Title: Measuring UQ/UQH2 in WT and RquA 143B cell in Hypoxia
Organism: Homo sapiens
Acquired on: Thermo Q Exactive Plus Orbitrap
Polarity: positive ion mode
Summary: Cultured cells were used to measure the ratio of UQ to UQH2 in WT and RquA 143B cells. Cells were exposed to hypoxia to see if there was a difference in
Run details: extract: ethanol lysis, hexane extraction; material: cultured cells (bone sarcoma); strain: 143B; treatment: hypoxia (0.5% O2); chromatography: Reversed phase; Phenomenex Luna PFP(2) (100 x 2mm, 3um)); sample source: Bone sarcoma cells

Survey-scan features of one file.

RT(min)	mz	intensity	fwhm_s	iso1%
6.72	802.682	4.6e4	7	-
6.72	798.626	6.0e4	2	-
6.74	776.659	4.6e4	1	-
6.81	602.624	5.6e4	79	-
6.81	802.672	4.6e4	10	51
6.82	776.658	5.3e4	3	-
6.82	800.638	3.6e4	2	-
6.84	617.635	4.0e4	1	-
6.86	798.650	6.1e4	2	-
6.86	776.634	5.1e4	1	-
6.86	638.628	4.5e4	14	-
6.87	835.605	4.6e4	20	-
6.87	896.877	4.4e4	57	-
6.87	740.541	3.6e4	17	-
6.87	617.645	5.0e4	6	-
6.88	776.658	4.9e4	7	-
6.90	776.635	4.0e4	1	-
6.94	776.635	4.0e4	2	-
6.94	617.636	4.5e4	2	-
7.00	708.520	6.9e4	157	55
7.00	798.628	6.6e4	16	-
7.00	863.679	5.3e4	6	-
7.00	802.672	5.1e4	17	-
7.00	740.547	4.0e4	2	-
7.00	804.570	3.7e4	15	-
7.00	849.694	3.5e4	41	-
7.01	923.744	4.9e4	7	-
7.02	907.773	8.5e4	7	-
7.02	617.646	5.1e4	20	-
7.02	800.659	4.1e4	25	-
7.02	870.862	3.9e4	44	-
7.02	902.826	3.6e4	8	63
7.02	908.771	5.2e4	7	-
7.03	776.657	5.8e4	9	-
7.06	898.733	5.8e4	7	51
7.06	876.807	9.7e4	7	59
7.07	638.622	3.8e4	8	-
7.08	897.729	1.0e5	8	-
7.09	798.651	5.9e4	1	-
7.11	798.627	6.1e4	5	-
7.14	850.800	8.7e4	6	60
7.14	871.712	1.1e5	9	-
7.14	857.745	3.8e4	7	-
7.15	798.651	6.0e4	2	-
7.16	872.711	6.2e4	9	54
7.16	800.637	3.7e4	2	-
7.18	776.659	5.2e4	2	-
7.24	802.672	4.3e4	4	-
7.24	740.542	3.7e4	15	-
7.25	829.727	5.7e4	8	-
7.25	845.699	5.0e4	8	-
7.26	776.658	5.4e4	4	-
7.28	776.658	5.0e4	1	-
7.31	638.619	4.4e4	49	-
7.31	776.635	4.9e4	2	-
7.32	802.674	4.5e4	9	-
7.34	800.660	4.2e4	4	-
7.37	800.658	4.1e4	2	-
7.39	740.539	4.2e4	8	-
7.40	776.635	5.1e4	2	-
7.42	800.661	4.2e4	1	-
7.46	896.877	4.3e4	3	-
7.46	870.701	3.7e4	8	-
7.49	869.747	3.5e4	7	-
7.50	798.651	7.0e4	2	-
7.52	798.650	7.0e4	2	-
7.57	864.663	4.4e4	37	-
7.57	825.671	3.6e4	38	-
7.57	798.652	6.8e4	1	-
7.57	813.635	4.0e4	53	-
7.59	616.630	9.9e4	1	-
7.62	798.627	7.1e4	7	46
7.64	616.643	1.3e5	54	-
7.64	863.681	6.2e4	54	-
7.68	925.758	5.3e4	9	-
7.68	709.517	3.5e4	18	-
7.69	909.787	9.0e4	9	65
7.69	904.842	3.6e4	8	-
7.70	926.763	3.5e4	9	-
7.71	798.628	7.7e4	6	-
7.75	799.655	3.6e4	1	-
7.76	790.537	1.8e5	41	-
7.76	788.896	5.0e4	6	-
7.76	817.660	3.7e4	39	-
7.76	605.549	3.9e4	17	-
7.82	878.831	5.4e4	9	-
7.82	883.770	1.2e5	9	57
7.82	899.743	7.3e4	8	64
7.82	870.862	3.7e4	34	-
7.87	813.642	4.1e4	21	-
7.87	798.650	7.5e4	3	-
7.90	733.832	3.7e4	27	-
7.91	732.829	6.7e4	28	-
7.95	802.648	4.5e4	1	-
7.95	857.752	4.0e4	9	45
7.96	798.627	7.0e4	7	-
7.99	606.627	3.7e4	1	39
8.00	826.548	4.4e4	67	-
8.00	762.845	3.7e4	2	-
8.01	863.676	5.0e4	5	-
8.02	798.627	7.0e4	2	-
8.07	798.651	6.9e4	3	-
8.08	799.635	3.7e4	21	-
8.08	760.862	1.0e5	45	-
8.08	844.685	3.5e4	2	-
8.10	804.576	3.5e4	14	-
8.10	798.627	7.3e4	3	-
8.13	850.687	3.8e4	25	-
8.15	761.865	6.3e4	40	-
8.15	812.614	7.9e4	2	-
8.21	798.650	8.8e4	6	-
8.25	825.671	4.0e4	31	-
8.25	799.635	3.6e4	8	-
8.25	891.702	3.5e4	30	-
8.26	832.574	3.9e4	42	-
8.26	850.686	3.7e4	17	-
8.26	799.655	3.7e4	3	-
8.26	812.636	1.2e5	29	-
8.27	819.599	3.7e4	59	-
8.27	863.680	5.9e4	16	-
8.27	864.663	5.1e4	57	43
8.27	845.687	3.5e4	5	-
8.31	802.673	6.1e4	76	-
8.32	617.647	5.0e4	17	-
8.33	800.659	5.4e4	80	-
8.43	761.863	3.7e4	8	-
8.43	813.644	4.2e4	7	-
8.50	616.630	9.3e4	1	-
8.54	812.613	9.0e4	2	-
8.54	617.647	3.7e4	2	-
8.57	850.687	3.9e4	26	-
8.57	799.635	3.5e4	5	-
8.59	798.650	8.4e4	22	-
8.61	798.628	7.5e4	2	-
8.61	812.614	8.8e4	2	-
8.63	812.639	1.0e5	3	-
8.66	736.556	5.3e4	38	-
8.66	825.671	3.5e4	6	-
8.67	788.890	1.6e5	62	-
8.67	896.878	4.9e4	70	-
8.67	863.678	4.7e4	13	-
8.67	864.662	4.6e4	18	-
8.67	618.624	3.7e4	9	44
8.67	798.628	7.5e4	2	45
8.67	617.648	4.4e4	10	-
8.69	789.894	9.7e4	61	-
8.70	790.641	4.6e4	3	-
8.71	774.875	3.7e4	62	-
8.74	616.644	1.2e5	18	-
8.74	642.657	5.0e4	21	-
8.74	802.651	4.9e4	3	53
8.74	798.650	8.4e4	4	-
8.76	802.677	4.8e4	2	-
8.76	798.626	7.5e4	2	-
8.78	802.651	4.3e4	1	-
8.79	798.650	7.4e4	4	-
8.81	798.628	7.9e4	2	-
8.81	824.666	7.0e4	25	-
8.81	616.630	8.1e4	1	-
8.82	800.661	4.6e4	4	-
8.82	799.658	4.0e4	2	-
8.84	802.652	4.9e4	3	47
8.87	802.676	5.2e4	2	-
8.88	798.650	7.7e4	1	-
8.92	798.626	7.1e4	2	-
8.92	790.650	3.8e4	2	-
8.93	802.677	5.0e4	3	-
8.93	800.660	4.8e4	5	-
8.93	617.648	4.4e4	3	-
8.94	642.650	3.6e4	2	-
8.95	616.630	6.9e4	1	33
8.96	642.658	5.4e4	23	-
8.96	617.644	3.7e4	1	-
8.98	863.667	3.5e4	2	-
8.98	798.650	8.3e4	7	-
8.98	844.659	3.6e4	1	-
8.99	863.677	5.1e4	28	-
8.99	825.671	3.5e4	5	-
9.03	802.678	5.4e4	2	-
9.03	799.657	3.5e4	2	-
9.03	616.630	8.5e4	1	30
9.05	798.627	7.3e4	1	-
9.05	799.658	3.6e4	2	-
9.07	798.651	7.7e4	1	-
9.07	825.671	3.8e4	4	-
9.07	802.678	4.9e4	1	-
9.08	788.878	5.5e4	1	-
9.08	799.635	3.9e4	13	-
9.09	819.599	3.9e4	51	-
9.09	789.888	3.9e4	7	-
9.10	825.672	3.5e4	9	-
9.10	812.615	1.1e5	29	-
9.10	617.648	3.8e4	9	-
9.10	799.658	3.6e4	1	-
9.11	602.626	4.5e4	24	-
9.12	798.649	8.9e4	3	-
9.12	752.550	4.1e4	107	-
9.13	844.664	3.9e4	14	-
9.14	708.524	5.0e4	14	-
9.15	790.651	3.8e4	2	-
